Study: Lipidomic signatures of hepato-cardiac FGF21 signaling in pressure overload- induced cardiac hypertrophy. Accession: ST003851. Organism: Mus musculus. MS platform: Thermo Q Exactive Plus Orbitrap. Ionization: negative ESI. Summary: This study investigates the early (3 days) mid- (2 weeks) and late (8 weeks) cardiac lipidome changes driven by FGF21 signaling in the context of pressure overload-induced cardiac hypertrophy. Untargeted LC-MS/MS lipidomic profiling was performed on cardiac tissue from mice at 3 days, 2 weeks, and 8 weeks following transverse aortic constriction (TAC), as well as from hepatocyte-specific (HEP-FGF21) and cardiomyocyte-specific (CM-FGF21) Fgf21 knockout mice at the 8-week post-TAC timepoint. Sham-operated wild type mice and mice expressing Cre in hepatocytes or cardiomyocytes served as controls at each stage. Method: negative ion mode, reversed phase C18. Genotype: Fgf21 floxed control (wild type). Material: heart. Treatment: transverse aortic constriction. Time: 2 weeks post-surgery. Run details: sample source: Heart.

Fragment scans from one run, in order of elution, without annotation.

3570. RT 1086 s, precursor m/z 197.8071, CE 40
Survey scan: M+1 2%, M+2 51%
[61.9868,13.4] [160.8411,39.8] [162.8381,100.0] [197.8073,58.2]

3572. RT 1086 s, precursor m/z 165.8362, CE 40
[61.9866,2.2] [82.1051,1.9] [89.9239,3.3] [122.0599,2.7] [165.8364,100.0]

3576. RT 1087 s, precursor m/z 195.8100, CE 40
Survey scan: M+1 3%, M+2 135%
[61.9868,6.7] [160.8411,100.0] [195.8103,39.2]

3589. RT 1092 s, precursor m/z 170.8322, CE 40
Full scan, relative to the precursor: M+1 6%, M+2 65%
[61.9867,17.6] [92.9942,10.2] [104.9944,14.1] [127.0747,4.6] [142.9911,8.5] [170.8323,100.0]

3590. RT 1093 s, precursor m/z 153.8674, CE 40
[76.9916,1.4] [102.1320,1.4] [149.0046,1.5] [153.8675,100.0]

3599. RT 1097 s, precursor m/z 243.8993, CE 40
[61.9868,100.0] [115.9193,15.0] [197.9057,20.5] [243.8998,22.6]

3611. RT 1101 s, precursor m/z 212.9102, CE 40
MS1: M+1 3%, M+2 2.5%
[68.9942,5.1] [112.9843,4.1] [118.9229,100.0] [192.9901,7.1] [212.9103,23.9]

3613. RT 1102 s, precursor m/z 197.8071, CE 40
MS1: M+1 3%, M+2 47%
[61.9868,6.2] [160.8411,38.1] [162.8381,100.0] [197.8073,55.5]

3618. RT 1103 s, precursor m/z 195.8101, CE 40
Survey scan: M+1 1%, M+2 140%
[160.8411,100.0] [195.8103,38.5]

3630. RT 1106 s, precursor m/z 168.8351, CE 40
[71.0485,2.6] [92.9944,5.3] [97.0640,2.9] [125.0598,4.2] [125.0953,3.9] [128.9943,4.5] [135.8922,2.4] [148.9845,4.6] [168.8353,100.0]

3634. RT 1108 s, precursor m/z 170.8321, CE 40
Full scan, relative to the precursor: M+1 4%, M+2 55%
[52.9974,2.3] [61.9867,17.5] [92.9944,9.7] [104.9944,12.1] [120.9896,3.3] [127.0751,4.9] [142.9914,7.0] [170.8323,100.0]

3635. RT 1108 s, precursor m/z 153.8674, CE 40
[52.6939,1.7] [69.8428,1.9] [74.6699,1.6] [118.8979,2.4] [153.8675,100.0]

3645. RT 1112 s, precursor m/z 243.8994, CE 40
[61.9868,100.0] [115.9193,29.3] [158.9746,5.1] [197.9058,19.6] [243.8998,20.5]

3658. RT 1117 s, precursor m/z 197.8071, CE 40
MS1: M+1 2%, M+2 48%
[61.9868,5.6] [160.8411,37.4] [162.8381,100.0] [197.8073,51.6]

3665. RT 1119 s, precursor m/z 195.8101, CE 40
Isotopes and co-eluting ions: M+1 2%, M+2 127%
[160.8411,100.0] [195.8103,39.4]

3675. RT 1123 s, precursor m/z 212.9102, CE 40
[112.9839,4.9] [118.9228,100.0] [180.8576,5.9] [192.9896,8.4] [212.9103,23.8]

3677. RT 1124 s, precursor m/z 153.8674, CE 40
[55.5526,1.2] [85.0817,1.2] [95.2238,1.6] [118.8988,1.5] [122.7171,1.3] [153.8675,100.0]

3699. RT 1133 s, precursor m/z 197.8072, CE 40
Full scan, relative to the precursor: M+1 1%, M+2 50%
[160.8411,37.2] [162.8381,100.0] [197.8073,53.0]

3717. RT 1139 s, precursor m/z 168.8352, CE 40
[75.0222,0.9] [92.9940,3.2] [100.9449,1.1] [102.0890,0.9] [120.9891,2.6] [125.0598,1.1] [125.0958,3.1] [128.9945,2.3] [148.9843,3.1] [149.0010,1.2] [168.8353,100.0]

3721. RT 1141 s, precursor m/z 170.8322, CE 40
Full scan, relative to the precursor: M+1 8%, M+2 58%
[62.0655,8.8] [82.9924,16.2] [92.9943,80.8] [102.9988,21.9] [104.9943,74.5] [120.9894,28.5] [126.8794,23.3] [127.0748,19.4] [130.9937,27.7] [142.9913,66.9] [150.9997,20.9] [170.8326,100.0]

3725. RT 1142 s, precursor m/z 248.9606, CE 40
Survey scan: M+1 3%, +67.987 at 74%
[112.9842,100.0] [116.9941,4.5] [154.9722,4.5] [228.9897,13.2] [229.0103,4.7]

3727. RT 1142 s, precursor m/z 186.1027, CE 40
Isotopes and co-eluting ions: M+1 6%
[65.9969,2.8] [97.9301,4.6] [99.9242,5.5] [113.9243,4.1] [115.9192,26.8] [142.8974,4.4] [158.8920,5.2] [166.9910,3.9] [170.0717,15.3] [186.1029,100.0]

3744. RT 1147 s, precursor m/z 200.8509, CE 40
[99.9243,100.0]

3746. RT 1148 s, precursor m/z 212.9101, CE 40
[118.9228,100.0] [212.9104,21.1]

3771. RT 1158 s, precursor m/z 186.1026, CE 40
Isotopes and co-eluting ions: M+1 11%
[61.9867,6.6] [99.9242,30.1] [100.9245,4.1] [101.9225,5.7] [115.9193,49.0] [127.8879,2.7] [142.8969,5.8] [145.0753,6.6] [157.9445,3.2] [158.8919,4.5] [170.0713,24.4] [186.1028,100.0]

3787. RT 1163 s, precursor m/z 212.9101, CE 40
[68.9941,4.8] [112.9842,4.2] [118.9229,100.0] [192.9903,4.1] [212.9102,27.1]

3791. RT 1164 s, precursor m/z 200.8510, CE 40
[99.9243,100.0]

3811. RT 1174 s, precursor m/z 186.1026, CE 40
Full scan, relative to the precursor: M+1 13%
[61.9867,4.6] [99.9246,13.4] [100.9244,4.5] [100.9446,3.8] [101.9231,2.2] [115.9194,42.0] [116.9270,2.9] [142.8973,3.8] [145.0757,5.7] [158.8926,3.4] [170.0715,21.6] [186.1028,100.0]

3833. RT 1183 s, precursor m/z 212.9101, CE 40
[68.9942,4.2] [112.9840,4.8] [118.9228,100.0] [192.9897,4.6] [212.9104,24.9]

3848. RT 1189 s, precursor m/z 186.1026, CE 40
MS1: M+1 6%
[89.0111,2.1] [99.9244,13.0] [100.9245,2.6] [101.9218,2.6] [115.9192,22.3] [116.9277,2.2] [142.8967,5.1] [145.0760,6.2] [153.1899,2.0] [158.8916,2.7] [170.0714,18.1] [186.1028,100.0]
